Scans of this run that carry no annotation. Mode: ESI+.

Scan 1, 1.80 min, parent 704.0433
644.0089 = 999
602.0208 = 127
645.0174 = 117
685.9670 = 65

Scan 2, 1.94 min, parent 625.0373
622.0290 = 999
623.0318 = 194
540.0062 = 125
477.9893 = 47

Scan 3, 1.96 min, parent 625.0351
622.0285 = 999
623.0320 = 188
540.0061 = 128
477.9902 = 41

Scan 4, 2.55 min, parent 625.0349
622.0292 = 999
623.0321 = 193
540.0062 = 127
477.9903 = 43

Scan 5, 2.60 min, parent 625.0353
622.0289 = 999
623.0322 = 192
540.0070 = 129
477.9898 = 49

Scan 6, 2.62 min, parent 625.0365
622.0284 = 999
623.0311 = 185
540.0065 = 122
477.9898 = 47

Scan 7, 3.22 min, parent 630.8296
230.1152 = 999
119.0812 = 500
212.1048 = 157
175.1206 = 156
195.0784 = 154
202.1201 = 128
616.3406 = 112
231.1201 = 111
329.1827 = 108
416.2658 = 107
545.3033 = 65
178.0480 = 61
74.0590 = 59
213.0880 = 57
186.0852 = 51
240.1011 = 50
271.1811 = 47
210.1269 = 44
329.1497 = 44
311.1616 = 42
183.1128 = 42
288.2054 = 42
617.3336 = 42

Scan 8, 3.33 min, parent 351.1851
239.1144 = 999
167.0939 = 262
195.0890 = 248
211.1185 = 149
70.0643 = 133
110.0720 = 119
136.0754 = 115
221.1042 = 92
240.1188 = 85
222.0916 = 82
166.0614 = 74
138.0650 = 66
165.0561 = 60
193.1082 = 56
223.0926 = 51
196.0909 = 46
178.1352 = 45
349.1863 = 44
150.0696 = 43
166.0983 = 42
122.0720 = 42

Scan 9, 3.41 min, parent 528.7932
364.2155 = 999
528.7926 = 685
187.1436 = 598
364.7181 = 395
175.1206 = 160
355.7049 = 148
199.1069 = 140
345.2269 = 134
251.1644 = 131
70.0646 = 121
227.1063 = 117
484.2967 = 105
366.1781 = 104
365.2214 = 100
226.1181 = 94
356.2020 = 79
112.0890 = 79
383.2056 = 72
232.1405 = 69
229.1256 = 61
459.3104 = 60
159.0937 = 55
315.6848 = 53
215.1364 = 52
346.2061 = 49
330.1636 = 46
478.2695 = 45
208.1192 = 44
86.0951 = 43

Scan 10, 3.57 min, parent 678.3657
173.1288 = 999
642.3582 = 467
201.1232 = 354
258.1456 = 219
174.1326 = 178
643.3578 = 166
175.1194 = 150
240.1349 = 140
339.2054 = 103
345.1777 = 84
86.0949 = 80
327.1678 = 78
440.2510 = 69
432.2226 = 60
511.2872 = 59
625.3293 = 53
341.1852 = 53
678.3625 = 53
329.1768 = 50
304.1565 = 50
101.0692 = 49
422.2348 = 44
212.1417 = 43
157.1346 = 41
430.2639 = 41
412.2598 = 40

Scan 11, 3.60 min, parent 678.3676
173.1293 = 999
201.1247 = 295
642.3546 = 200
175.1191 = 147
643.3580 = 125
240.1369 = 92
622.0308 = 67
258.1444 = 62
174.1322 = 55
327.1668 = 53
257.1280 = 53
339.2072 = 50
511.2839 = 49
86.0944 = 49
128.1067 = 45
625.3274 = 44
468.2601 = 42
186.0893 = 41

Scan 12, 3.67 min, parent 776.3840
445.2301 = 999
261.1295 = 404
332.1667 = 382
211.1441 = 338
446.2320 = 240
776.3728 = 212
516.2691 = 162
340.1875 = 151
183.1475 = 127
268.1659 = 124
411.2229 = 115
262.1305 = 103
348.1753 = 88
243.1382 = 71
233.1302 = 67
212.1454 = 67
427.2235 = 65
217.0848 = 61
333.1689 = 60
169.0966 = 60
542.2950 = 59
157.0855 = 54

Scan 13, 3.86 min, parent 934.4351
934.4346 = 999
690.2585 = 536
603.2242 = 448
785.3291 = 436
672.2451 = 420
803.3375 = 413
316.1153 = 291
217.0825 = 280
532.1897 = 273
288.1182 = 270
585.2161 = 243
514.1780 = 214
385.1353 = 178
474.1819 = 144
691.2601 = 139
714.2961 = 135
417.1618 = 131
654.2432 = 131
387.1505 = 129
786.3375 = 126
673.2495 = 123
274.1044 = 120
498.2202 = 117
201.0858 = 107
604.2200 = 107
189.0874 = 102
767.3209 = 102
470.2265 = 101
575.2300 = 101
518.2869 = 99
804.3521 = 97
330.1328 = 90
369.1815 = 90
569.2501 = 88
403.1446 = 87
270.1093 = 85

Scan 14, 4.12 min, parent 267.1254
267.1251 = 999
226.0863 = 799
227.0921 = 349
198.0899 = 115
228.0957 = 114
184.0905 = 91
252.1033 = 86
251.0941 = 82
183.0792 = 68
107.0591 = 60
249.1103 = 54
211.0996 = 51
225.0827 = 51
239.1329 = 50
197.0802 = 46
227.0633 = 43
210.0662 = 41
161.0729 = 39
239.0976 = 36
185.0906 = 36
237.0793 = 35
147.0907 = 34
172.0874 = 33
210.0915 = 32

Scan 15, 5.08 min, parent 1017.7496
274.1189 = 999
246.1243 = 722
569.2305 = 710
765.3480 = 543
421.1875 = 289
570.2259 = 256
550.2286 = 251
766.3586 = 239
120.0798 = 194
187.0891 = 183
836.3926 = 172
275.1213 = 164
551.2322 = 159
270.1225 = 148
383.1791 = 120
156.0788 = 118
277.1184 = 118
247.1289 = 117
837.3871 = 99
388.1859 = 82
240.1329 = 75
907.4317 = 69
414.1706 = 65
552.1995 = 65
132.0800 = 64
197.1270 = 64
310.2147 = 64
383.6816 = 63
256.1087 = 61
130.0679 = 60
767.3446 = 60
159.0784 = 51
169.1312 = 51
419.2018 = 47
422.1936 = 47
115.0525 = 47

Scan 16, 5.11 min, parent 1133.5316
1009.4725 = 999
1008.9695 = 878
1133.5376 = 505
1009.9761 = 477
302.1508 = 443
221.1302 = 347
536.2474 = 300
1010.4775 = 271
449.2146 = 202
249.1230 = 177
421.2235 = 162
155.0808 = 155
274.1547 = 154
537.2545 = 138
784.3706 = 136
120.0797 = 133
1010.9799 = 132
532.2542 = 122
262.1517 = 120
697.3360 = 114
492.2401 = 113
708.3212 = 110
518.2371 = 109
766.3537 = 109
522.2736 = 90
550.2710 = 88
403.1948 = 86
172.1077 = 73
621.2849 = 70
756.3667 = 70
303.1517 = 69
669.3340 = 61
877.4133 = 59
422.2268 = 58
551.2657 = 58
389.1737 = 54

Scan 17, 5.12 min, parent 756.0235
708.3157 = 999
221.1282 = 837
120.0817 = 628
492.2415 = 332
621.2867 = 288
219.1513 = 281
709.3185 = 280
536.2552 = 266
249.1261 = 209
155.0813 = 202
334.1404 = 175
229.1018 = 173
187.0723 = 170
391.1973 = 156
302.1476 = 155
70.0643 = 150
493.2464 = 145
300.1569 = 140
222.1303 = 122
262.1537 = 122
449.2236 = 118
518.2390 = 117
532.2481 = 114
175.1190 = 107
439.7199 = 104
201.1085 = 96
318.1260 = 95
121.0846 = 92
245.1251 = 92
274.1556 = 87
615.2749 = 80
698.3466 = 80
247.1443 = 78
303.1566 = 78
205.0984 = 77
316.1258 = 77

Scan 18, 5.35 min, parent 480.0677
304.0355 = 999
306.0330 = 342
305.0393 = 153

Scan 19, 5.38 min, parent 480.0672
304.0353 = 999
306.0328 = 320
305.0391 = 157

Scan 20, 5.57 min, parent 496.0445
320.0119 = 999
322.0095 = 383
317.9971 = 240
321.0158 = 171
141.0182 = 104
323.0118 = 54

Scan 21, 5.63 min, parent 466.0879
304.0349 = 999
306.0357 = 224
305.0359 = 177
307.0358 = 102
120.9023 = 67
249.9987 = 41

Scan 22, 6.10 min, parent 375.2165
302.1874 = 999
292.2044 = 509
209.1285 = 489
293.2057 = 303
262.2545 = 300
375.2108 = 240
357.1722 = 203
293.1848 = 197
275.1762 = 196
303.1845 = 184
218.1290 = 169
284.0310 = 129
221.1102 = 114
149.0985 = 111

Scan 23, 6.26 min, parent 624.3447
622.0287 = 999
540.0065 = 121
477.9904 = 45

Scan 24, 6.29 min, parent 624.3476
622.0289 = 999
540.0073 = 134
477.9890 = 51
558.0175 = 48

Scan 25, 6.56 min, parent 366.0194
366.0186 = 999
302.0209 = 444
287.0319 = 214
286.0249 = 182
317.9952 = 152
305.0170 = 83
303.0214 = 80
319.9893 = 73
218.0385 = 72
123.1154 = 65
304.0202 = 61
220.0335 = 56
251.0583 = 54
288.0246 = 54
289.0287 = 51

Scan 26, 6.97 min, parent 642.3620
339.2908 = 999
188.0910 = 482
558.3207 = 320
122.0605 = 125
340.2952 = 125
559.3198 = 124
540.3091 = 118
152.0726 = 103
541.3160 = 90
134.0623 = 83
206.1055 = 72
170.0779 = 60
588.3266 = 58
283.0233 = 57
189.0969 = 43
294.0557 = 42
250.0471 = 41
606.3370 = 41

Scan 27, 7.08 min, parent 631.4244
335.1908 = 999
353.2010 = 755
317.1798 = 323
336.1953 = 185
354.2043 = 157
318.1849 = 62
595.4044 = 46

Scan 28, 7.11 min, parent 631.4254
335.1904 = 999
353.2010 = 780
317.1802 = 356
336.1924 = 159
354.2037 = 157
318.1837 = 93
371.2126 = 42

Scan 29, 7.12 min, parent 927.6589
335.1898 = 999
353.1983 = 988
595.4037 = 467
317.1784 = 354
336.1962 = 251
354.2070 = 220
613.4119 = 202
631.4261 = 179
371.2086 = 175
596.3998 = 147
632.4099 = 92
337.1995 = 58
597.3981 = 54

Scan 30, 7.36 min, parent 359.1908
341.1788 = 999
359.1918 = 617
342.1817 = 266
209.0497 = 123
343.1910 = 105
227.0581 = 93
105.0005 = 86
110.9766 = 56
191.0409 = 54
202.0512 = 53
210.0557 = 52
131.0860 = 49
207.0319 = 49
223.0670 = 49
67.0538 = 45
211.0693 = 44
201.0439 = 43

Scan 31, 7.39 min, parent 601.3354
341.3055 = 999
342.3075 = 268
303.2312 = 167
341.1840 = 84
217.1202 = 77
131.0860 = 75
105.0678 = 74
145.1028 = 68
189.1649 = 68
267.2098 = 61
95.0869 = 57
359.1871 = 57
149.0947 = 52
107.0834 = 51
119.0830 = 47
175.1487 = 47
85.0984 = 46
263.2030 = 45
147.1147 = 44
221.1401 = 44
245.1555 = 43
183.1175 = 42
93.0699 = 41
171.1118 = 40

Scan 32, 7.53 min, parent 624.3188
622.0284 = 999
540.0063 = 120
477.9897 = 42

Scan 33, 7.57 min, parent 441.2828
441.2810 = 999
439.2223 = 328
287.2392 = 180
189.1653 = 155
171.1156 = 151
176.9931 = 117
157.1002 = 115
269.2243 = 111
203.1818 = 99
288.2394 = 90
133.1005 = 78
131.0868 = 75
187.1441 = 69
155.0115 = 67
213.1658 = 58
120.0879 = 52

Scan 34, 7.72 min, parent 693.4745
693.4740 = 999
631.1718 = 48

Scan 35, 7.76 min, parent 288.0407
288.0406 = 999
260.0097 = 180
262.0074 = 56
232.0131 = 47
261.0140 = 42
218.0370 = 36
252.0651 = 35
184.0780 = 23
253.0685 = 20
218.0010 = 17
225.0440 = 16
232.9984 = 13
286.0219 = 13
220.0378 = 12
204.9998 = 11
212.0081 = 10
263.0140 = 10
156.0445 = 10
219.0473 = 8
227.0566 = 8
238.0429 = 8
105.0704 = 8
183.0749 = 7
226.0847 = 7

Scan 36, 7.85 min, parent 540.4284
340.3235 = 999
283.2636 = 277
540.4273 = 258
341.3233 = 178
123.1169 = 127
366.3382 = 87
102.0927 = 81
81.0713 = 76
345.2409 = 45

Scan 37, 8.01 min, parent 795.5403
795.5427 = 999
437.2043 = 78
286.9922 = 51

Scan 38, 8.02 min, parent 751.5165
751.5172 = 999
493.4027 = 19
621.0075 = 18

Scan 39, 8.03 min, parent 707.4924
707.4908 = 999
305.2467 = 15
622.0259 = 11

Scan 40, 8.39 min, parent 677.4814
677.4812 = 999
676.4424 = 23

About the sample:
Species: Homo sapiens
MS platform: maXis
Study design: Human plasma from a cohort with HIV, AIDS and depression, plus healthy participants, was profiled to test a low-biomass untargeted metabolomics protocol. Groups are defined by health status, and extraction blanks are included.
Material: blood plasma
Method: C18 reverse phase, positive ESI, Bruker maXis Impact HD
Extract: ethanol-water (9:1)
Clinical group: AIDS
Project: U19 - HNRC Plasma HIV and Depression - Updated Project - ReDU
